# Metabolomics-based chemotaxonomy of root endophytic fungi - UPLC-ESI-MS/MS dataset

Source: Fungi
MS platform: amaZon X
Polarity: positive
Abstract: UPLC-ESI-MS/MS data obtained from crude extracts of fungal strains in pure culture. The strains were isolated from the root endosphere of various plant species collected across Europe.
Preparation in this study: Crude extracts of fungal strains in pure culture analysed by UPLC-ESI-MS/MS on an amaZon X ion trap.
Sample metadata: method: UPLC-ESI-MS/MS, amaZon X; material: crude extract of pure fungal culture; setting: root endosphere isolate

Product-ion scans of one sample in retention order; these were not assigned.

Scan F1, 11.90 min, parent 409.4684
269.039 100
211.024 67
391.088 24
270.058 21
212.065 12
251.063 11
225.066 10
392.126 7
284.987 6
199.008 6
267.033 6
175.058 6
227.018 6
264.945 5
237.023 5
321.057 5
303.045 4
208.999 4
123.111 4
253.068 4
173.067 4
339.104 4

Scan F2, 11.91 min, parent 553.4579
419.009 100
420.029 32
296.024 15
402.977 13
534.325 11
471.928 9
489.058 9
461.959 9
313.141 8
536.245 8
285.057 8
404.989 7
544.615 7
377.053 7
297.969 6
433.116 6
446.805 5
518.240 5
435.079 5
259.022 5
388.117 5
284.803 5

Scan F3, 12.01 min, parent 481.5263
355.077 100
421.144 58
461.069 25
356.087 18
422.142 12
404.996 12
463.062 10
365.066 6
386.989 5
283.097 5
463.985 4
461.963 4
446.989 4
357.130 3
463.446 3
462.187 3
464.217 3
409.889 3
407.024 2
465.084 2
407.191 2
404.142 2

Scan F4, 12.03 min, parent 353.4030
324.960 100
315.084 90
240.834 87
311.741 47
229.114 45
164.927 42
231.143 39
337.110 23
279.925 17

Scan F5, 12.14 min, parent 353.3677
335.092 100
333.103 82
140.176 67
195.022 64
276.909 63
114.051 63
209.928 63
283.846 60
195.837 53
294.955 49
317.272 47
261.178 42

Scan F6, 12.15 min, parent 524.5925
359.084 100
313.151 91
360.071 37
314.158 17
331.084 12
358.043 11
386.949 8
479.176 7
404.987 6
507.141 5
331.715 4
504.184 4
240.003 4
221.248 4
478.871 3
357.051 3
480.158 3
382.724 3
383.928 3
332.056 3
405.808 3
493.182 2

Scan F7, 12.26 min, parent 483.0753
397.148 100
423.162 91
465.203 85
355.087 85
409.059 68
407.003 64
228.106 48
282.998 47
466.157 45
463.100 39
272.196 39
329.091 38
464.410 36
424.100 33
357.102 27
263.080 25
467.167 24
296.235 23
420.951 18
309.937 18
451.025 17
310.762 16

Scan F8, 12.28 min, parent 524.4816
359.031 100
313.123 48
298.061 33
506.179 30
360.025 22
358.018 22
505.187 19
331.201 15
504.241 13
479.158 13
314.126 9
407.035 8
224.083 7
494.928 7
418.115 7
267.983 7
256.937 7
253.053 6
295.865 6
481.178 6
476.015 6
507.117 6

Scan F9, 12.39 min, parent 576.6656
558.238 100
529.259 25
559.219 23
540.256 18
527.294 12
526.310 10
530.235 8
278.028 6
511.235 6
508.257 6
541.271 6
280.054 4
400.146 4
509.226 4
382.081 4
430.075 4
266.027 4
528.320 3
428.059 3
498.317 3
522.262 3
512.231 3

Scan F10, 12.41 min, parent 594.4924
576.256 100
558.270 90
296.008 49
529.251 26
577.289 17
511.239 14
559.246 12
540.295 11
530.228 8
526.314 7
476.129 7
493.240 7
280.068 6
266.083 5
267.042 5
298.097 5
547.259 5
411.150 4
508.241 4
575.808 4
278.050 4
528.289 4

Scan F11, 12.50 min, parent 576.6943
558.261 100
559.215 20
529.207 17
540.292 16
526.273 10
511.205 8
508.256 7
530.210 7
527.101 6
277.999 6
541.227 5
512.228 5
527.335 4
509.244 4
398.115 4
528.260 4
428.122 3
400.093 3
280.011 3
296.004 3
430.094 3
341.147 3

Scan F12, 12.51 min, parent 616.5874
335.984 100
580.291 80
207.931 70
596.281 46
498.118 43
301.083 41
598.173 35
303.139 33
470.121 33
415.033 30
306.991 29
496.131 27
598.330 26
581.235 26
597.521 23
485.009 23
291.889 21
292.060 21
177.899 21
178.866 20
442.054 20
471.046 19

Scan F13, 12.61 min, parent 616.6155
335.984 100
596.336 71
595.344 44
597.313 37
580.284 30
584.251 29
337.020 26
598.276 24
207.915 22
498.140 16
599.403 15
296.049 15
414.987 14
569.228 14
524.218 13
587.267 13
470.072 11
306.959 11
291.980 11
297.023 11
585.258 11
359.003 10

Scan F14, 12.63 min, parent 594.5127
576.477 100
577.463 37
558.326 21
546.461 10
295.999 8
547.519 7
298.178 7
574.325 5
559.412 4
314.010 3
557.285 3
559.702 3
461.086 3
577.016 3
556.260 3
511.260 2
476.104 2
544.370 2
540.319 2
418.964 2
299.291 2

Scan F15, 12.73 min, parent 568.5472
296.003 100
550.257 69
298.028 41
450.006 40
503.160 35
532.179 33
237.145 19
533.212 17
551.232 13
521.030 11
504.135 11
297.007 10
285.005 10
451.100 8
266.988 8
183.988 7
502.225 6
298.994 6
549.415 5
279.998 5
219.129 5
195.978 5

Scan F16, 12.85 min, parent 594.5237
576.266 100
558.285 48
296.015 37
577.255 28
529.221 20
476.133 19
559.236 13
511.198 11
526.241 9
540.285 6
575.856 5
493.133 5
508.212 5
298.051 5
527.318 5
528.236 4
509.228 3
530.264 3
547.243 3
400.078 3
557.548 3
261.142 3

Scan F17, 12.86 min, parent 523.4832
463.156 100
464.114 28
365.152 22
403.137 15
404.133 5
366.144 5
381.150 3
382.121 2

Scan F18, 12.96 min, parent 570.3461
296.035 100
452.110 43
523.159 31
298.023 26
505.172 16
266.999 13
195.938 5
184.014 4
524.201 4
269.042 4
297.030 3
551.933 3
280.056 3
552.221 3
533.966 3
506.116 2
169.908 2

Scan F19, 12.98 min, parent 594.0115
576.275 100
558.261 48
337.006 46
295.995 39
291.949 32
574.261 31
207.897 25
556.217 24
307.986 22
277.943 17
476.176 15
540.259 15
546.257 12
460.187 12
500.335 12
176.981 11
177.928 11
297.945 11
410.968 11
577.247 10
557.333 10
469.241 10

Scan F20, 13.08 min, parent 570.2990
296.020 100
523.145 39
452.046 34
298.016 24
505.112 20
341.163 16
388.075 16
267.076 13
389.060 7
342.170 7
277.981 6
297.002 6
534.245 5
195.938 5
522.436 5
522.687 4
213.990 4
552.175 4
279.913 4
183.988 3
269.012 3
534.033 3

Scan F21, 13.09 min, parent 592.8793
576.308 100
312.004 96
575.362 62
574.319 40
336.955 22
545.164 20
335.967 18
211.947 17
352.985 13
313.064 11
557.344 10
556.268 10
444.965 9
293.983 9
292.065 8
233.928 7
496.210 7
508.925 7
573.557 6
277.147 6
416.928 6
486.335 6

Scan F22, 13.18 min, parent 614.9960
335.978 100
596.246 73
597.278 36
468.071 34
438.004 22
333.952 21
578.220 16
595.427 16
454.007 14
486.057 13
439.036 12
321.965 10
303.020 9
440.066 9
304.018 9
469.031 9
315.972 7
590.804 6
579.240 6
523.185 6
305.015 6
359.059 6

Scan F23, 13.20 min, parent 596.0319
295.980 100
576.244 47
560.271 40
558.276 36
578.272 34
298.012 29
531.164 14
314.014 13
577.213 13
559.306 10
297.008 9
478.148 8
549.250 6
542.278 5
528.258 5
513.265 5
312.897 4
279.176 4
548.964 4
266.037 4
314.947 4
195.900 3

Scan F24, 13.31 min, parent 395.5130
377.149 100
311.094 85
293.098 40
269.068 36
251.060 30
378.138 25
325.098 17
307.095 17
312.070 17
253.107 13
271.108 12
294.074 11
268.079 10
297.100 8
267.029 8
237.130 7
308.122 7
270.117 7
241.057 7
335.154 6
283.086 6
213.077 6

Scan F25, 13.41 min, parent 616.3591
335.974 100
597.328 76
598.281 39
336.989 13
599.313 9
356.849 7
301.086 7
505.192 4
340.119 4
415.004 3
360.165 3
341.206 2
358.941 2
295.925 2
487.084 2
597.825 2

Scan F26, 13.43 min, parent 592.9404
576.256 100
575.347 38
335.956 26
352.925 12
336.781 11
573.379 10
207.888 10
208.934 9
574.170 9
176.967 7
496.308 7
377.959 7
383.106 6
291.889 6
500.312 6
415.101 6
301.977 5
440.197 5
475.170 5
574.358 5
558.215 5
556.345 5

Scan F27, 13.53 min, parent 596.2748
578.325 100
296.014 82
560.273 51
531.224 37
298.029 32
478.136 31
513.252 15
549.224 13
528.285 11
266.968 11
195.943 10
280.049 8
263.075 7
495.159 7
548.720 7
576.260 6
183.991 6
579.356 5
487.288 5
542.234 4
265.169 4
548.925 4

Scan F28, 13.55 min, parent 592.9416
311.984 100
576.299 51
574.290 51
573.251 39
461.195 35
336.019 31
575.277 28
433.149 26
572.335 21
560.236 16
335.005 15
337.068 14
240.989 14
590.343 13
462.042 13
573.532 13
439.099 11
353.016 10
574.917 9
333.991 9
422.096 9
315.859 9

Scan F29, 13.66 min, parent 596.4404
578.311 100
296.020 61
560.285 42
298.002 33
531.316 27
478.141 24
312.033 22
513.238 19
576.308 16
311.125 12
549.241 9
280.050 8
528.245 8
559.313 7
407.018 7
266.946 6
495.135 6
579.298 5
314.060 5
542.337 5
265.120 5
547.271 5

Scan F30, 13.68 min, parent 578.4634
333.978 100
447.144 84
560.241 63
448.165 39
335.987 30
559.311 21
528.202 21
476.131 20
352.037 19
561.199 17
335.016 14
298.015 13
320.988 13
542.305 13
560.428 13
531.170 13
478.194 11
530.260 11
529.263 11
402.084 10
558.152 10
461.219 10

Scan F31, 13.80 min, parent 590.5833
572.300 100
462.014 89
573.263 48
461.178 36
333.917 36
463.075 21
302.917 21
335.071 19
490.199 15
571.307 13
303.959 13
480.070 13
588.333 13
547.339 12
432.996 12
554.346 12
571.058 10
469.104 10
291.053 10
316.076 10
488.163 10
447.146 9

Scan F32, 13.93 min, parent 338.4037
303.180 100
321.117 70
205.978 39
304.153 20
162.962 15
177.062 12
135.142 12
254.150 12
322.260 11
191.118 9
240.163 9
181.040 9
149.001 9
206.930 8
296.151 8
151.110 8
246.992 8
198.098 7
268.222 7
137.139 7
109.117 6
226.172 6

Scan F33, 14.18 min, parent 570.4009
296.001 100
371.017 44
553.254 13
312.133 12
513.321 10
314.026 6
551.253 5
372.025 5
183.987 5
550.319 5
283.060 5
296.931 4
554.289 4
523.214 3
283.925 3
313.327 3
326.959 3
452.175 3
259.016 2
484.212 2
453.049 2
253.993 2

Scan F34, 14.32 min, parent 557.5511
371.021 100
431.016 95
539.195 50
538.376 44
471.073 37
353.067 20
429.182 20
455.769 19
432.069 19
265.026 18
513.249 17
537.915 16
402.053 15
337.136 15
262.076 15
279.885 15
443.268 15
473.143 14
497.190 13
292.975 11
444.428 11
308.928 11

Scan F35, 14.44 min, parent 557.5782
371.057 100
372.094 26
539.117 20
431.010 17
538.177 15
274.154 11
539.670 10
428.175 9
179.975 8
513.077 8
289.067 8
288.110 8
540.108 7
540.342 7
403.258 7
328.100 6
283.040 6
315.032 6
387.197 6
327.102 6
313.982 6
176.960 6

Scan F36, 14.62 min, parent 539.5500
497.134 100
327.028 38
498.163 26
520.341 14
522.955 9
519.234 8
493.260 8
311.249 8
537.320 5
301.306 5
220.917 5
441.117 4
449.155 4
522.281 4
490.049 4
464.178 4
477.241 4
521.070 3
258.804 3
256.141 3
270.214 3
434.991 3

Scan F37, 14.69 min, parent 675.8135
541.240 100
388.962 88
419.003 77
657.273 39
419.975 32
542.259 26
390.028 24
658.328 16
655.622 16
645.258 16
437.060 13
655.179 12
420.940 12
218.959 9
393.178 8
646.397 7
539.240 5
254.904 4
656.431 4
543.057 3
523.272 3
507.115 3

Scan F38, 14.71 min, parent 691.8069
643.391 100
375.126 19
644.448 14
626.361 14
674.416 13
556.261 13
574.271 7
518.210 7
673.496 7
608.436 6
661.327 6
395.207 5
526.204 5
600.306 4
641.231 4
250.015 4
280.017 4
293.073 4
642.470 3
628.396 3
656.369 3
393.206 3

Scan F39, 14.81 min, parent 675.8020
541.185 100
388.968 88
655.386 84
657.381 75
673.473 72
418.980 54
656.418 50
420.017 41
658.293 36
542.220 31
654.411 27
574.263 24
284.958 22
317.901 21
515.223 21
656.072 20
541.306 19
336.127 18
646.314 17
610.448 16
377.096 16
463.019 15

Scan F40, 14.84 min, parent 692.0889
643.356 100
644.385 15
626.436 13
375.219 9
556.303 9
608.449 8
544.279 6
574.333 5
660.364 4
628.401 4
395.149 4
526.220 3
642.425 3
528.351 2
624.482 2

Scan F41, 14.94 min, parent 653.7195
533.182 100
635.325 84
515.135 59
517.156 46
383.079 32
635.089 25
251.011 24
534.214 24
516.194 22
515.296 18
258.895 17
276.872 15
532.822 15
636.370 13
365.171 13
279.025 12
635.869 12
242.961 12
533.985 11
198.921 8
636.173 8
193.053 7

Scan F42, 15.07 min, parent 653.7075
533.220 100
515.256 97
517.223 59
635.309 55
636.416 38
365.094 34
258.931 28
516.226 28
251.027 26
534.234 19
632.806 17
500.428 16
635.906 15
258.306 14
375.039 14
242.966 14
379.150 14
518.266 14
495.210 12
276.953 11
534.451 10
297.053 10

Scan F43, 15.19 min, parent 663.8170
607.333 100
551.248 89
552.228 35
495.119 27
608.272 26
496.155 17
227.142 5

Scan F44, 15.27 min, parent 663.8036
607.325 100
551.220 79
552.225 28
608.293 27
495.140 27
496.100 14
227.091 3
551.725 2

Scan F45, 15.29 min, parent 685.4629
428.860 100
429.830 28
354.885 19
430.829 10
358.792 5
268.833 5
355.885 4
393.009 4
361.333 3
360.315 3
616.367 3
342.811 2
615.417 2
375.172 2
359.903 2

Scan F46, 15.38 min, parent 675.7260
541.277 100
418.966 71
673.468 38
655.489 34
463.081 28
643.396 27
658.328 27
391.064 25
617.381 24
657.456 24
359.894 24
618.416 23
657.245 21
407.113 20
460.235 20
599.330 20
334.969 19
665.272 19
459.040 18
492.772 18
416.948 18
258.959 17

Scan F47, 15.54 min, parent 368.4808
312.251 100
130.129 85
326.085 57
346.866 51
169.053 48
238.084 44
312.037 38
324.165 34
256.053 33
267.966 31
135.177 19
338.898 18
314.240 15
282.115 15
228.116 14
350.734 13
339.155 12
130.985 11
240.111 6
184.081 5
213.079 4

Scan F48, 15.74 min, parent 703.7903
569.252 100
389.018 90
419.009 49
570.310 37
563.354 36
685.417 30
284.887 26
701.541 24
686.431 19
683.515 18
637.928 14
429.885 13
435.209 13
428.826 13
684.468 13
673.257 12
389.930 12
447.139 12
444.880 11
436.929 9
548.617 9
585.532 9

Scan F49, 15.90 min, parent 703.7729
418.964 100
701.493 85
503.186 67
569.151 50
430.856 47
444.803 44
504.067 42
405.110 41
685.396 39
428.850 33
435.279 29
464.959 25
569.327 24
563.254 24
446.431 23
623.374 22
635.210 21
222.959 21
395.990 20
429.854 20
684.388 18
370.959 18

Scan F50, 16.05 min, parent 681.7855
561.243 100
543.323 73
663.334 68
562.260 34
545.228 26
411.033 18
258.914 16
560.798 16
242.956 16
252.053 12
664.291 12
278.946 12
544.359 11
414.054 11
251.040 9
664.478 9
392.991 8
664.073 8
228.965 7
679.335 7
394.115 7
276.952 7

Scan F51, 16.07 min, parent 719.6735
497.122 100
577.424 53
671.381 46
672.216 35
415.992 20
673.292 19
632.054 18
675.491 17
206.178 16
578.622 14
594.867 14
699.891 12
672.362 12
702.961 10
716.834 10
559.428 10
545.054 9
447.117 9
549.272 9
685.366 8
578.397 8
384.679 8

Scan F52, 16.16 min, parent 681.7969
545.213 100
561.933 74
543.206 70
546.233 64
373.024 55
277.022 49
663.401 46
561.173 44
648.112 39
673.366 38
259.030 36
565.360 36
339.180 36
647.511 35
392.840 35
383.210 32
597.162 30
251.012 29
661.590 29
483.022 28
278.990 27
672.491 27

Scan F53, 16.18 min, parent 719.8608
671.417 100
497.177 51
577.495 43
578.502 34
642.177 29
622.344 25
634.522 25
464.082 23
696.867 23
396.210 21
504.226 21
441.022 20
320.053 19
699.612 19
532.272 17
673.307 16
549.366 16
672.072 15
561.303 15
603.240 13
636.617 13
576.364 13

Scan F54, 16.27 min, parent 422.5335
336.130 100
337.068 32
134.073 16
350.106 10
148.031 10
322.108 8
351.128 6
323.105 5
338.097 4
162.007 2
296.031 2

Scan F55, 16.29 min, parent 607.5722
495.081 100
551.219 89
605.340 39
496.064 32
591.229 13
552.175 13
545.353 10
552.391 9
323.059 7
548.358 6
327.063 5
439.958 4
447.053 4
589.492 4
277.147 3
561.492 3
433.147 3
363.070 3
590.417 3
475.182 3
521.929 3
321.112 3

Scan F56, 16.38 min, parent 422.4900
336.119 100
337.120 27
148.038 10
322.082 9
134.079 8
350.193 8
351.150 6
338.107 6
162.079 4
296.145 3
377.096 3
323.076 2
364.161 2

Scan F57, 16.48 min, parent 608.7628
606.318 100
550.988 54
509.116 48
577.329 37
551.215 37
227.084 35
354.827 24
591.495 21
199.209 19
354.147 17
591.218 17
467.054 16
418.053 14
546.274 11
327.209 7
588.426 3

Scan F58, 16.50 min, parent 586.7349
530.252 100
474.181 76
475.154 29
531.237 22

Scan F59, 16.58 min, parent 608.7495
590.374 100
551.142 71
556.389 68
484.836 66
227.045 56
563.237 55
471.084 50
327.111 49
591.294 45
268.797 44
354.828 37
562.303 32
266.834 30
575.209 30
574.135 29
588.334 28
523.147 26
437.898 25
339.240 24
320.959 22
255.038 18
221.053 18

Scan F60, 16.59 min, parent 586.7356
530.255 100
474.173 77
475.198 36
531.248 31
371.043 4

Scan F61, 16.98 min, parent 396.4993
377.158 100
340.297 96
130.083 76
341.282 34
377.947 31
378.928 26
284.172 20
351.121 19
310.062 13
376.675 12
198.991 10
340.934 10
351.961 10
375.998 9
164.022 9
374.838 9
349.053 9
391.116 8
380.363 8
195.053 8
298.147 7
138.147 7

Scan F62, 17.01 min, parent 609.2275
354.919 100
591.236 39
327.128 27
589.427 20
551.101 18
552.319 15
479.130 14
476.147 14
592.367 14
268.801 14
475.178 12
495.113 12
577.355 11
442.367 11
590.448 11
511.218 10
562.221 10
536.369 10
591.588 9
274.834 9
325.078 8
478.714 8

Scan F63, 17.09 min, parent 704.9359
503.128 100
702.378 80
563.443 77
694.023 61
668.805 58
658.091 57
427.024 56
686.586 55
545.326 52
687.446 45
636.360 42
644.590 41
447.040 38
282.957 36
564.487 34
537.428 34
621.229 34
475.206 33
522.119 33
617.438 33
479.990 32
436.334 32
